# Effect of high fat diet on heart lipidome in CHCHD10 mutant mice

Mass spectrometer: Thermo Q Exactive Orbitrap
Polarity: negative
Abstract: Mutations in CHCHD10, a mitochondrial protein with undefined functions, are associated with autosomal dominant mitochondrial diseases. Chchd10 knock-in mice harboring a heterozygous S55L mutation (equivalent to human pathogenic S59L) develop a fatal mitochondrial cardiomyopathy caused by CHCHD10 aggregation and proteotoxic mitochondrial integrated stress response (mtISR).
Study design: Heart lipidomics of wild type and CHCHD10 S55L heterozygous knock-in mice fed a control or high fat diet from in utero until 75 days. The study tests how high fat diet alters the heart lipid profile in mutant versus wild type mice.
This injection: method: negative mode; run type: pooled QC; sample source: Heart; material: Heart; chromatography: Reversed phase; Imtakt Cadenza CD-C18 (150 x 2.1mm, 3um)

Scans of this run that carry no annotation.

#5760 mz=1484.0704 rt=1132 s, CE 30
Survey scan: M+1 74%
{Peak: 137.8284 / 6; Peak: 140.0126 / 7; Peak: 152.0030 / 7; Peak: 255.2326 / 59; Peak: 281.2488 / 100; Peak: 283.2647 / 49; Peak: 303.2325 / 82; Peak: 716.5185 / 31; Peak: 766.5305 / 33; Peak: 808.1018 / 9; Peak: 1015.1968 / 10; Peak: 1437.5822 / 8}

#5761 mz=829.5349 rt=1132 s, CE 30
{Peak: 61.9878 / 3; Peak: 168.0432 / 3; Peak: 279.2328 / 100; Peak: 281.2475 / 4; Peak: 283.2642 / 84; Peak: 303.2331 / 61; Peak: 766.5286 / 14; Peak: 770.5700 / 19}

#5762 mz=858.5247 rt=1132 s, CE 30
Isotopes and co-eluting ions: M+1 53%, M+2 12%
{Peak: 67.0256 / 13; Peak: 101.9776 / 11; Peak: 127.9517 / 13; Peak: 189.2286 / 13; Peak: 283.2666 / 94; Peak: 284.2674 / 30; Peak: 305.2489 / 100; Peak: 306.2521 / 66; Peak: 307.2588 / 19; Peak: 327.2337 / 22; Peak: 377.1920 / 12; Peak: 790.5385 / 29; Peak: 797.5851 / 26; Peak: 798.5885 / 29}

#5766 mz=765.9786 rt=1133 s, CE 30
{Peak: 59.0133 / 3; Peak: 78.9589 / 5; Peak: 140.0117 / 7; Peak: 196.0385 / 5; Peak: 259.2431 / 11; Peak: 283.2643 / 78; Peak: 303.2331 / 100; Peak: 480.3089 / 9}

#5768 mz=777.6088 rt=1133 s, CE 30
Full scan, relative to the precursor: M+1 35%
{Peak: 78.9590 / 89; Peak: 168.0430 / 99; Peak: 233.8504 / 3; Peak: 255.2334 / 30; Peak: 329.2461 / 4; Peak: 528.1077 / 3; Peak: 700.0928 / 3; Peak: 717.5916 / 100; Peak: 718.5823 / 4; Peak: 731.8437 / 4}

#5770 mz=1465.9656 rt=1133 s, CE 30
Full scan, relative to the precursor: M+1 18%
{Peak: 173.1082 / 88; Peak: 175.8309 / 75; Peak: 185.8112 / 83; Peak: 279.2305 / 82; Peak: 457.1293 / 82; Peak: 461.6545 / 82; Peak: 499.4334 / 87; Peak: 598.7774 / 92; Peak: 662.5417 / 94; Peak: 890.9063 / 100}

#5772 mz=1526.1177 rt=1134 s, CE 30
{Peak: 76.5396 / 12; Peak: 91.8083 / 35; Peak: 99.7840 / 10; Peak: 102.6519 / 11; Peak: 189.0586 / 11; Peak: 190.9606 / 12; Peak: 239.2185 / 11; Peak: 263.1175 / 12; Peak: 280.2090 / 14; Peak: 283.2641 / 77; Peak: 284.2699 / 16; Peak: 303.2334 / 100; Peak: 304.2362 / 16; Peak: 456.7392 / 14; Peak: 459.5108 / 14; Peak: 535.5645 / 14; Peak: 956.9391 / 16; Peak: 1144.3458 / 16}

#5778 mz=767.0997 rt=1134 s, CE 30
{Peak: 78.9590 / 4; Peak: 140.0116 / 8; Peak: 196.0384 / 8; Peak: 259.2433 / 9; Peak: 283.2641 / 70; Peak: 284.2672 / 8; Peak: 303.2330 / 100; Peak: 304.2360 / 19; Peak: 480.3119 / 8}

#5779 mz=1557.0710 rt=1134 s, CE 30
{Peak: 52.8379 / 8; Peak: 55.4313 / 7; Peak: 60.4809 / 8; Peak: 64.6226 / 7; Peak: 75.8207 / 7; Peak: 76.4845 / 9; Peak: 78.9591 / 10; Peak: 79.6574 / 7; Peak: 91.8053 / 47; Peak: 91.8114 / 15; Peak: 113.4084 / 8; Peak: 121.3855 / 9; Peak: 140.9162 / 9; Peak: 259.2420 / 15; Peak: 283.2639 / 100; Peak: 303.2329 / 68; Peak: 304.2368 / 19; Peak: 327.2315 / 12; Peak: 503.2304 / 9; Peak: 766.5331 / 12; Peak: 966.6057 / 10; Peak: 1339.0635 / 11}

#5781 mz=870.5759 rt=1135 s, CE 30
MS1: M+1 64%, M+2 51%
{Peak: 113.9629 / 10; Peak: 278.2536 / 13; Peak: 283.2643 / 88; Peak: 285.2598 / 21; Peak: 329.2494 / 100; Peak: 409.2364 / 10; Peak: 820.5753 / 19}

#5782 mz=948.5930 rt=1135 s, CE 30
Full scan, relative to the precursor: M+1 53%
{Peak: 88.0030 / 6; Peak: 100.0096 / 7; Peak: 103.9783 / 6; Peak: 112.9856 / 100; Peak: 428.1453 / 8; Peak: 463.2274 / 7; Peak: 741.1682 / 8; Peak: 792.7375 / 8}

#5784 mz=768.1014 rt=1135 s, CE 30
{Peak: 59.0134 / 3; Peak: 78.9590 / 9; Peak: 140.0116 / 19; Peak: 196.0379 / 11; Peak: 259.2422 / 10; Peak: 260.2456 / 6; Peak: 283.2643 / 78; Peak: 284.2675 / 66; Peak: 303.2328 / 100; Peak: 304.2365 / 85; Peak: 305.2397 / 8; Peak: 480.3100 / 5; Peak: 481.3102 / 6}
